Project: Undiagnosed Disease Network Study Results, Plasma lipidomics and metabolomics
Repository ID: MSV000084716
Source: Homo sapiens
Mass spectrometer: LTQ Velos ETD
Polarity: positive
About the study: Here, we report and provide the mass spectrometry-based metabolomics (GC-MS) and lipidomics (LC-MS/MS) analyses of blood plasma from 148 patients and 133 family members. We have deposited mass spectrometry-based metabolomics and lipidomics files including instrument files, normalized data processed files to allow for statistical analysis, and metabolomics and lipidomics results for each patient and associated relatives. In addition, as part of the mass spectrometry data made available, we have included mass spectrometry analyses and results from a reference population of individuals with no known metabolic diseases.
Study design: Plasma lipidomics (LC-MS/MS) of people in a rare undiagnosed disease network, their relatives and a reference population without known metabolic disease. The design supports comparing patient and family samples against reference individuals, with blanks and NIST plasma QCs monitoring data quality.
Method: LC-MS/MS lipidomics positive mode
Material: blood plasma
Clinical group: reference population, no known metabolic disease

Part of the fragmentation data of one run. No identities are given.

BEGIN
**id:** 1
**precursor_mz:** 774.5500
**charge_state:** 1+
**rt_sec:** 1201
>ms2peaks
390.3331,9999
184.0738,6098
385.2957,2829
756.6957,1466
185.0717,1209
186.0756,311
END

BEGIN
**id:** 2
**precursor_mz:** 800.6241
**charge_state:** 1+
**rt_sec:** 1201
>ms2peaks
742.6236,9999
184.0381,3200
520.2992,2406
768.6624,798
741.6202,687
185.0475,601
416.3132,379
502.4078,373
464.4863,273
770.3371,256
442.4129,232
771.2330,231
782.6666,226
757.5882,224
676.6475,211
END

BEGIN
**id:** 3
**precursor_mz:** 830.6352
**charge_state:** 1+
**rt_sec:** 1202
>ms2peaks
184.0730,9999
647.4935,5937
146.9814,3115
647.5658,2851
625.5094,1026
771.4643,900
162.9552,791
185.0763,562
99.0339,549
100.1233,442
391.4637,408
END

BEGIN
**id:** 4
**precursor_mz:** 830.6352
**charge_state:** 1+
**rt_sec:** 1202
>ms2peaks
771.5240,9999
772.6229,2759
647.5637,1073
707.5189,696
790.6586,360
794.6763,332
689.3857,281
184.0977,259
787.5862,224
END

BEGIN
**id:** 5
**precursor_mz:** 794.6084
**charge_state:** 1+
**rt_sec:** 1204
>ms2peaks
184.1194,9999
735.5769,9882
611.5850,1426
736.5639,314
END

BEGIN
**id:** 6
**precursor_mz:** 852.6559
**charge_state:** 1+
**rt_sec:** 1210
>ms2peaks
794.7586,9999
793.6172,9450
792.8401,6137
735.7170,6066
669.6498,2739
184.1937,2614
834.8987,2042
711.6949,1582
478.4874,1487
490.4994,1442
464.4353,1384
822.9769,1303
820.7619,1295
756.8090,1192
835.6962,1157
816.7880,1110
283.3278,882
701.8839,866
536.3609,863
817.8124,862
767.7853,861
734.6797,797
528.2657,707
668.7045,654
543.3522,647
466.2876,630
703.2018,602
586.5985,598
736.6307,589
821.3860,523
579.8308,515
723.6286,486
494.2427,484
757.6948,484
789.6026,472
302.1346,470
END

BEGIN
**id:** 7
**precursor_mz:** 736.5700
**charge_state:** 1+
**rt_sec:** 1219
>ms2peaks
184.0730,9999
185.0765,2463
186.0773,1016
124.9996,287
END

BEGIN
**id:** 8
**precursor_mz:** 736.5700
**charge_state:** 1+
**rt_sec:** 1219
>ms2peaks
184.0385,9999
185.0490,2734
186.0578,1140
END

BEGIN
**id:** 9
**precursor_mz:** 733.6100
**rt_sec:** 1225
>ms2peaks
184.0729,9999
185.0766,2680
186.0774,1173
END

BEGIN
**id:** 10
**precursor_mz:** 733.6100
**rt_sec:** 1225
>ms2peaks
184.0398,9999
185.0661,2854
715.6948,1853
186.0606,1179
END

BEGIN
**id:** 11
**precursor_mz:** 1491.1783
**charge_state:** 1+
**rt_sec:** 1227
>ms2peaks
944.7124,9999
943.7150,9745
760.6753,7260
761.6526,6215
731.6584,5375
732.6646,4240
774.6732,857
775.6624,717
745.6917,316
746.7137,307
713.7649,245
1433.2769,243
END

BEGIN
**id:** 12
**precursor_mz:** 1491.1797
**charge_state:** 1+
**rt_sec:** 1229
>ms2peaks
943.6653,9999
760.6315,6762
731.6575,4755
774.6336,706
745.6760,269
730.8649,218
END

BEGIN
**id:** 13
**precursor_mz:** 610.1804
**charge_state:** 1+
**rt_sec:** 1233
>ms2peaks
355.0694,9999
221.0841,3701
285.0090,3493
281.0505,2367
149.0447,2066
400.9840,2003
299.0611,1865
266.9987,1662
239.0945,1220
415.0359,978
418.9943,594
147.0653,539
344.9757,538
326.9655,352
225.0425,306
167.0550,254
END

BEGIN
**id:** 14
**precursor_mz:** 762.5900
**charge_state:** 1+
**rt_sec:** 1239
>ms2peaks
184.0736,9999
185.0849,2575
186.0804,1012
378.3854,368
END

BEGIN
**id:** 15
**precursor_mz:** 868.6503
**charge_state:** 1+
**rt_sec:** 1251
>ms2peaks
810.6376,9999
809.6061,4047
808.5804,3008
502.3139,2309
506.3156,862
584.3598,613
504.3970,403
685.6572,235
850.6599,223
851.5933,206
END

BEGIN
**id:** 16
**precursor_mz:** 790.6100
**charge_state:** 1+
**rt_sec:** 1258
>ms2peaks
184.0730,9999
186.0773,4177
185.0767,4087
187.0807,850
124.9995,380
END

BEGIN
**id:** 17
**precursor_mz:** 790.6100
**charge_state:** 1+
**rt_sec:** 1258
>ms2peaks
184.0257,9999
185.0307,4296
186.0519,3889
187.0646,969
END

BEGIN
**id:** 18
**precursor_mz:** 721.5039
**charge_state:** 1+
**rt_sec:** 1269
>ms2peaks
184.0389,9999
597.7233,2770
663.5547,1372
185.0858,1288
575.5563,1088
703.4688,870
661.5110,829
283.3513,687
704.6172,544
679.6311,447
591.4678,429
596.6694,390
705.5703,335
359.2219,308
598.6879,284
531.6463,284
645.4550,283
580.8348,278
576.7573,270
567.5590,265
600.1045,260
601.2324,259
478.4313,257
691.5491,245
659.4825,222
629.7630,206
END

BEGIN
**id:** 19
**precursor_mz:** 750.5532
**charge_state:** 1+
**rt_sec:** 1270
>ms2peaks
184.0730,9999
185.0767,2448
359.2575,1621
146.9816,1036
186.0773,965
392.2909,677
626.5200,467
294.3151,446
604.5368,349
124.9995,304
119.0851,285
131.0852,270
361.2716,236
390.2766,227
129.0543,221
93.0694,221
95.0850,217
91.0537,214
END

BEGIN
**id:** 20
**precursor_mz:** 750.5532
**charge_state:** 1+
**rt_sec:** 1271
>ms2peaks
392.2831,9999
184.0337,8710
625.5756,4934
626.5455,4509
359.2337,2169
732.6422,2035
390.2701,1681
185.0431,1629
364.2341,513
609.5938,507
706.5417,484
663.5699,446
707.6138,386
186.0723,353
604.6284,217
END

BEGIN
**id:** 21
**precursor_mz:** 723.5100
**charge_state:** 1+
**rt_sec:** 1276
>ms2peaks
625.6852,9999
664.5557,6830
599.6068,5776
663.5715,5112
705.6335,3039
706.6711,2215
184.1406,2057
186.1937,1666
598.7247,1276
603.7059,820
185.1364,705
680.6638,684
549.4626,660
576.6115,525
694.7524,521
593.4664,500
607.5078,498
679.5670,493
509.3181,466
608.5507,453
704.6295,438
591.4398,378
577.6800,376
635.6725,373
481.3998,370
619.5573,343
714.2767,342
439.2664,314
237.0410,288
345.3564,279
629.7391,257
667.4521,254
365.4194,245
291.2447,230
661.7725,226
547.2408,222
END

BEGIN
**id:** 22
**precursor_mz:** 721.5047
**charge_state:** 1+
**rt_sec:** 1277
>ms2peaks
184.0731,9999
185.0768,2768
186.0775,1659
124.9994,219
END

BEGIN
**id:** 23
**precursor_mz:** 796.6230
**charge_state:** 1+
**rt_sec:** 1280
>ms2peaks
737.6222,9999
184.1091,4343
613.5753,1344
736.9845,436
655.6376,296
END

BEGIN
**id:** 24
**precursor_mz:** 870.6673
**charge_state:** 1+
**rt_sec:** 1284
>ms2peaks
812.6494,9999
811.6567,5322
184.0584,1749
810.6182,415
550.2859,354
END

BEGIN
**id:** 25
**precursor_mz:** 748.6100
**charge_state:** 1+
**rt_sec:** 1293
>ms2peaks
184.0450,9999
185.0515,2165
186.0452,576
END

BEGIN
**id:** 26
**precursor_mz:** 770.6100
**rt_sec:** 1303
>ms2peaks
184.1062,9999
629.6447,6562
630.5731,1512
364.3087,1099
502.3976,867
407.3563,823
711.6232,383
185.0235,294
710.6567,260
508.4489,233
752.6470,225
END

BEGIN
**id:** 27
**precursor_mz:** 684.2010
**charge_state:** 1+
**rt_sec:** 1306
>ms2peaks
341.0176,9999
359.0280,7817
355.0697,6982
221.0842,4743
429.0882,4270
149.0448,2929
225.0428,2827
281.0507,1772
285.0093,1767
400.9843,1682
239.0946,1413
299.0613,1273
266.9989,884
207.0320,865
147.0656,762
266.2841,734
223.0634,728
475.0028,681
418.9950,514
167.0551,390
415.0363,353
295.1023,350
489.0553,308
324.9856,273
292.3000,225
END

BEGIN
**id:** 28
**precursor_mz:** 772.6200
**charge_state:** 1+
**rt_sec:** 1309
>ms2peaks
184.0962,9999
185.0696,1181
503.4113,365
631.7386,256
186.0310,255
END

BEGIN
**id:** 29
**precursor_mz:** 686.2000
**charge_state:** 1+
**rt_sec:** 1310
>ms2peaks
343.0148,9999
341.0172,9413
361.0254,8145
359.0276,7366
221.0840,7189
357.0672,7110
355.0693,6035
342.0177,5730
431.0859,5514
149.0447,5096
225.0429,4573
360.0281,4055
356.0700,3794
429.0877,2412
281.0499,2397
285.0086,2328
402.9826,2205
223.0794,2116
239.0945,2100
430.0902,1797
267.2866,1694
222.0853,1688
266.2838,1543
299.0608,1476
227.0386,1452
207.0319,1280
477.0019,1244
283.0484,1179
400.9828,1172
266.9997,1165
147.0653,1162
151.0409,1138
287.0063,1034
282.0510,944
286.0096,892
300.0605,790
END

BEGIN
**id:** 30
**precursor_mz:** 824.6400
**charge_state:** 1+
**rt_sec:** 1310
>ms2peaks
184.0440,9999
765.6052,4377
764.6308,2319
185.0446,1754
682.0919,550
781.6877,529
641.5379,462
186.0135,443
640.6104,347
546.4190,302
763.6780,204
END

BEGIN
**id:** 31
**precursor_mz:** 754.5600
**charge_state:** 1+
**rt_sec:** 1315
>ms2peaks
393.2818,9999
392.2980,6484
394.2760,5966
736.5817,4487
362.2535,2406
361.2725,1446
363.2483,1380
735.6857,539
754.5704,460
END

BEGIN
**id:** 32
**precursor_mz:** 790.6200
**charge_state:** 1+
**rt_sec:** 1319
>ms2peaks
184.1076,9999
185.0220,1589
747.4965,851
186.0349,219
END

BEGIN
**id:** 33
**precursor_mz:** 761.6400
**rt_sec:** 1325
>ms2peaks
184.0645,9999
185.0712,2922
743.7474,1982
186.1226,917
743.1176,344
END

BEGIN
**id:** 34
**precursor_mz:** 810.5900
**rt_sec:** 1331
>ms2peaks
627.5303,9999
146.9815,7328
751.5225,7270
810.5970,5029
605.5491,3999
184.0730,1535
750.5662,499
626.5735,442
467.2516,356
END

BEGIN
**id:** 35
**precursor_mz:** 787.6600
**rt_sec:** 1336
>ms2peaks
184.0746,9999
185.0397,2375
769.7158,1658
186.1119,627
768.7206,381
END

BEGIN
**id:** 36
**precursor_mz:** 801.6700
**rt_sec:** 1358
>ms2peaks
184.0725,9999
185.0137,1730
782.7555,1680
783.7570,839
186.0317,250
END

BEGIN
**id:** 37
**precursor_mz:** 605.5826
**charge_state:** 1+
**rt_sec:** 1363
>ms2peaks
588.5711,9999
299.2450,5497
570.5945,5278
346.3151,4519
569.8051,420
300.3184,200
END

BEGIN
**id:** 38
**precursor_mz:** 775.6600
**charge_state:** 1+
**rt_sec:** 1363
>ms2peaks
184.0733,9999
185.0560,2057
756.7714,1390
757.8235,975
186.0512,479
650.7601,231
651.6757,226
END

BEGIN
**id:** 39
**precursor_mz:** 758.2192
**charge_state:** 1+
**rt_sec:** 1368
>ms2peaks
281.0504,9999
299.0611,7465
341.0172,6860
149.0446,6547
184.0730,6240
359.0276,5454
415.0357,5224
221.0840,4638
355.0693,4274
225.0425,3110
344.9758,1816
147.0654,1662
239.0944,1579
285.0088,1437
326.9650,1274
429.0879,1252
207.0318,884
167.0550,839
266.9984,687
475.0025,619
400.9844,567
223.0635,381
460.9512,290
503.1041,240
295.1026,228
324.9862,223
209.0116,203
END

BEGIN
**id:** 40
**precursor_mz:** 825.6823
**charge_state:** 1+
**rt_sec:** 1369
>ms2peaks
184.0510,9999
807.7509,2291
766.6474,1998
765.7101,819
795.8644,231
END
